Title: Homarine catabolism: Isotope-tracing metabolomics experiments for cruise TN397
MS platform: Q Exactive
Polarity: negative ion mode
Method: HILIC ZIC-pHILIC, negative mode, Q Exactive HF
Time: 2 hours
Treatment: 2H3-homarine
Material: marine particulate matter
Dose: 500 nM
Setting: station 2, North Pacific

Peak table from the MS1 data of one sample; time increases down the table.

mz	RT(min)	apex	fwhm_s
139.0615	22.77	6.3e4	32
153.0661	22.77	5.5e4	77
207.0883	22.77	5.5e4	12
230.1047	22.77	5.2e4	22
188.0937	22.77	5.2e4	12
80.0242	22.77	4.8e4	24
99.0189	22.78	4.7e5	18
175.0619	22.78	4.6e5	81
65.9973	22.78	4.6e5	27
107.0433	22.78	4.4e5	24
69.0082	22.78	3.9e5	66
94.0036	22.78	1.9e5	12
135.0191	22.78	1.2e5	15
85.0396	22.78	9.2e4	22
61.0271	22.78	8.8e4	27
143.0453	22.78	5.2e4	24
149.0460	22.80	3.5e5	26
137.0347	22.80	3.0e5	127
116.0244	22.80	3.0e5	52
123.0190	22.80	2.0e5	16
150.0300	22.80	2.0e5	16
135.0303	22.80	1.6e5	17
191.0570	22.80	1.3e5	18
97.0032	22.80	9.8e4	12
158.0352	22.80	9.5e4	18
107.0369	22.80	9.3e4	13
185.0462	22.80	7.3e4	7
144.0194	22.80	7.1e4	17
155.0355	22.80	6.9e4	7
181.0726	22.80	6.3e4	54
220.0837	22.80	6.1e4	30
61.0430	22.80	5.7e4	30
119.0479	22.80	5.3e4	33
96.0317	22.80	5.2e4	31
137.0711	22.80	5.1e4	12
219.0885	22.80	5.0e4	13
241.0845	22.80	4.8e4	31
84.0207	22.80	4.4e4	5
73.0157	22.81	5.8e5	12
130.0401	22.81	5.5e5	34
150.0665	22.81	5.2e5	217
84.0192	22.81	3.0e5	15
161.0461	22.81	2.8e5	16
152.0457	22.81	2.7e5	93
160.0509	22.81	2.7e5	81
140.0456	22.81	2.5e5	93
139.0504	22.81	2.2e5	125
120.0193	22.81	2.2e5	16
98.0349	22.81	2.1e5	27
202.0731	22.81	2.0e5	15
173.0462	22.81	2.0e5	16
104.0243	22.81	1.7e5	16
117.0197	22.81	1.6e5	17
151.0617	22.81	1.6e5	15
160.0621	22.81	1.4e5	16
154.0614	22.81	1.2e5	26
228.0890	22.81	1.2e5	7
159.0305	22.81	1.1e5	20
83.9930	22.81	1.0e5	27
232.0839	22.81	7.3e4	23
136.0143	22.81	7.3e4	27
203.0571	22.81	7.1e4	67
206.0681	22.81	5.5e4	17
192.0774	22.81	5.2e4	32
121.0033	22.81	5.1e4	8
145.0399	22.81	5.0e4	6
167.0454	22.81	4.7e4	12
256.9469	22.81	4.6e4	27
68.0242	22.83	6.7e4	11
176.0824	22.83	6.7e4	26
164.0571	22.83	5.1e4	21
171.1383	22.85	4.5e4	28
215.0740	22.86	6.6e4	10
230.0681	22.88	6.0e4	11
213.0732	22.88	5.5e4	19
117.0193	22.89	1.1e5	8
61.0045	22.91	1.0e5	7
105.0447	22.92	5.8e5	13
121.0509	22.92	4.0e5	8
217.0728	22.92	7.7e4	20
176.0573	22.92	6.3e4	14
219.0885	22.92	5.4e4	14
146.0462	22.92	4.9e4	7
158.0716	22.94	5.9e4	7
167.0455	22.94	5.4e4	6
189.0414	22.94	5.0e4	15
143.0705	22.95	4.6e4	11
226.0735	22.97	4.4e4	12
178.0729	22.98	5.9e4	9
139.0140	22.98	5.2e4	14
263.9119	23.00	4.7e4	16
61.9960	23.03	3.9e5	14
61.0174	23.06	5.7e5	6
100.9845	23.12	1.4e5	107
107.0370	23.12	5.3e4	5
68.0242	23.14	4.9e4	23
61.0087	23.16	1.3e5	10
135.9817	23.17	4.9e4	61
145.0511	23.20	5.6e5	18
131.0354	23.20	3.9e5	8
133.0510	23.20	3.2e5	20
119.0241	23.20	2.9e5	9
135.0384	23.20	5.2e4	15
93.0276	23.20	4.9e4	12
192.0774	23.22	4.4e4	7
61.0174	23.25	2.2e5	4
147.0304	23.25	1.0e5	11
176.0824	23.25	6.7e4	13
214.0810	23.25	5.9e4	15
156.0560	23.25	5.1e4	9
217.0729	23.25	5.0e4	16
185.0828	23.25	4.5e4	7
144.9746	23.25	4.4e4	7
99.0189	23.26	5.8e5	16
93.0083	23.26	5.2e5	7
90.0086	23.26	4.4e5	9
94.0036	23.26	2.4e5	9
61.0013	23.26	2.3e5	7
159.0669	23.26	2.1e5	17
61.0359	23.26	9.3e4	60
61.0043	23.26	8.6e4	20
203.0571	23.26	8.5e4	7
61.0268	23.26	7.4e4	9
80.0243	23.26	7.3e4	8
216.0888	23.26	7.3e4	16
147.0556	23.26	4.8e4	13
143.0354	23.26	4.5e4	10
143.0453	23.28	7.0e4	10
207.0883	23.28	4.7e4	15
165.0299	23.28	4.4e4	10
89.0232	23.33	1.1e5	9
66.0166	23.33	4.9e4	8
176.0572	23.36	6.7e4	20
96.0273	23.36	5.3e4	15
83.0320	23.36	5.3e4	15
142.0614	23.36	4.9e4	14
181.0726	23.36	4.9e4	12
189.0415	23.36	4.8e4	19
128.0456	23.36	4.7e4	13
178.0729	23.36	4.5e4	13
61.0046	23.39	1.1e5	7
61.0267	23.39	5.4e4	6
207.9530	23.40	4.7e4	33
208.9496	23.42	5.1e4	81
61.0088	23.43	1.1e5	24
61.0430	23.45	4.5e4	8
117.0032	23.48	4.4e4	20
116.9275	23.50	2.8e5	25
96.9763	23.50	5.6e4	87
102.9876	23.51	1.0e5	52
61.0268	23.51	8.3e4	23
100.9845	23.57	1.3e5	73
89.0232	23.61	1.4e5	20
61.0173	23.64	4.6e5	5
156.9077	23.64	4.6e4	17
61.0025	23.65	1.3e5	5
61.9963	23.71	3.9e5	4
128.0091	23.71	4.4e4	16
219.0885	23.71	4.4e4	78
94.9920	23.74	3.1e5	131
61.0086	23.76	1.3e5	5
61.0367	23.81	6.6e4	9
147.0556	23.81	5.1e4	21
142.0613	23.81	4.4e4	24
61.9982	23.84	8.3e4	19
221.0679	23.88	5.6e4	8
213.0730	23.88	5.1e4	6
158.0464	23.88	4.4e4	15
113.0346	23.90	5.5e5	24
140.0456	23.90	3.1e5	35
214.0805	23.90	5.7e4	34
165.0663	23.90	4.5e4	13
99.0076	23.91	8.1e4	26
163.0506	23.91	5.3e4	5
61.0102	23.93	1.1e5	9
114.0550	23.93	5.6e4	32
198.0783	23.93	4.6e4	32
108.0198	23.95	4.3e5	7
61.0430	23.96	4.7e4	9
184.0624	23.96	4.5e4	32
105.0447	23.98	4.8e5	47
171.0405	23.98	4.3e4	14
215.0097	23.99	4.7e4	10
61.0267	24.01	7.9e4	18
113.0345	24.02	5.1e5	5
96.0080	24.02	5.0e5	23
195.0520	24.02	4.4e4	20
98.9657	24.04	3.0e5	103
61.0174	24.05	5.3e5	13
105.0447	24.05	4.9e5	59
61.0087	24.05	1.3e5	23
168.0771	24.05	5.9e4	34
92.9588	24.05	5.9e4	14
122.0431	24.05	5.2e4	23
144.0294	24.05	4.7e4	22
122.0715	24.05	4.5e4	16
228.0890	24.05	4.4e4	11
165.0410	24.07	1.1e5	28
123.0302	24.07	9.7e4	28
117.0199	24.07	9.2e4	20
